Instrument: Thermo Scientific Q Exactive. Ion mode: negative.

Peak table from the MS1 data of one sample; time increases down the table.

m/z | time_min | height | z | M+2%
215.052 | 7.00 | 1.1e5 | - | -
159.030 | 7.00 | 3.4e4 | - | -
312.172 | 7.00 | 3.3e4 | - | -
320.092 | 7.03 | 2.6e5 | 1 | -
296.052 | 7.03 | 1.0e5 | - | -
196.073 | 7.04 | 3.4e4 | - | -
140.962 | 7.06 | 1.6e5 | - | -
144.067 | 7.06 | 1.4e5 | - | -
347.103 | 7.07 | 2.3e5 | 1 | -
205.072 | 7.07 | 1.2e5 | - | -
170.046 | 7.07 | 5.3e4 | - | -
404.105 | 7.07 | 4.6e4 | - | -
164.042 | 7.07 | 4.1e4 | - | -
175.036 | 7.10 | 3.4e4 | - | -
141.071 | 7.11 | 3.6e5 | - | -
141.070 | 7.14 | 2.9e5 | - | -
141.071 | 7.15 | 3.4e5 | - | -
129.020 | 7.15 | 2.7e5 | - | -
341.109 | 7.15 | 2.3e5 | - | -
122.025 | 7.15 | 1.5e5 | - | -
281.249 | 7.16 | 4.4e4 | - | -
182.922 | 7.16 | 3.5e4 | - | -
483.133 | 7.17 | 5.2e4 | - | -
166.015 | 7.18 | 3.3e5 | - | -
99.009 | 7.18 | 1.9e5 | - | -
413.124 | 7.19 | 4.0e4 | - | -
193.035 | 7.20 | 2.4e5 | - | -
206.058 | 7.20 | 3.9e4 | - | -
180.059 | 7.21 | 5.0e4 | - | -
148.033 | 7.21 | 3.7e4 | - | -
212.093 | 7.22 | 1.1e5 | - | -
83.001 | 7.22 | 5.1e4 | - | -
179.038 | 7.24 | 1.7e5 | - | -
186.104 | 7.25 | 1.7e5 | - | -
125.945 | 7.26 | 6.4e4 | - | -
123.858 | 7.27 | 7.7e4 | - | -
286.974 | 7.27 | 6.3e4 | - | -
784.150 | 7.28 | 3.6e4 | - | -
141.070 | 7.30 | 3.0e5 | - | -
176.984 | 7.32 | 3.7e4 | - | -
141.070 | 7.35 | 2.9e5 | - | -
123.858 | 7.36 | 9.1e4 | - | -
125.854 | 7.36 | 7.2e4 | - | -
123.947 | 7.41 | 9.4e4 | - | -
94.030 | 7.41 | 7.7e4 | - | -
125.945 | 7.41 | 7.0e4 | - | -
216.830 | 7.41 | 6.2e4 | - | -
83.049 | 7.41 | 5.2e4 | - | -
214.833 | 7.42 | 2.0e5 | - | -
182.010 | 7.42 | 4.6e4 | - | -
123.858 | 7.43 | 9.6e4 | - | -
125.855 | 7.43 | 7.2e4 | - | -
228.049 | 7.46 | 8.7e4 | - | -
156.998 | 7.46 | 7.2e4 | - | -
288.120 | 7.47 | 7.2e4 | - | -
332.034 | 7.47 | 3.8e4 | - | -
231.023 | 7.48 | 5.9e4 | - | -
168.028 | 7.49 | 2.5e5 | - | -
122.033 | 7.49 | 1.9e5 | - | -
132.965 | 7.49 | 1.9e5 | - | -
133.063 | 7.50 | 2.0e5 | - | -
250.031 | 7.50 | 1.2e5 | - | -
519.075 | 7.50 | 3.2e4 | - | -
140.964 | 7.51 | 3.5e5 | - | -
430.390 | 7.51 | 3.3e4 | - | -
87.045 | 7.52 | 1.0e5 | - | -
148.050 | 7.52 | 3.9e4 | - | -
497.093 | 7.52 | 3.6e4 | - | -
290.024 | 7.52 | 3.4e4 | - | -
145.990 | 7.53 | 5.5e4 | - | -
123.989 | 7.53 | 3.2e4 | - | -
200.945 | 7.55 | 5.4e4 | - | -
333.156 | 7.55 | 3.4e4 | - | -
140.964 | 7.56 | 3.5e5 | - | -
71.014 | 7.56 | 2.6e5 | - | -
305.905 | 7.56 | 9.9e4 | - | -
83.001 | 7.56 | 4.9e4 | - | -
83.050 | 7.56 | 3.6e4 | - | -
227.202 | 7.57 | 4.6e4 | - | -
133.033 | 7.57 | 4.3e4 | - | -
141.071 | 7.58 | 3.5e5 | - | -
132.965 | 7.58 | 2.1e5 | - | -
304.061 | 7.58 | 1.1e5 | - | -
272.089 | 7.59 | 2.0e5 | 1 | -
321.087 | 7.59 | 1.5e5 | - | -
307.073 | 7.59 | 9.4e4 | - | -
657.124 | 7.59 | 5.4e4 | - | -
189.040 | 7.59 | 4.2e4 | - | -
426.026 | 7.59 | 3.3e4 | - | -
350.040 | 7.60 | 1.6e5 | - | -
98.956 | 7.60 | 9.2e4 | - | -
307.075 | 7.60 | 7.1e4 | - | -
635.142 | 7.60 | 6.1e4 | - | -
217.992 | 7.60 | 3.9e4 | - | -
178.963 | 7.60 | 3.6e4 | - | -
71.014 | 7.61 | 3.1e5 | - | -
236.988 | 7.61 | 1.8e5 | - | -
72.993 | 7.61 | 1.5e5 | - | -
279.035 | 7.61 | 1.2e5 | - | -
95.952 | 7.61 | 9.8e4 | - | -
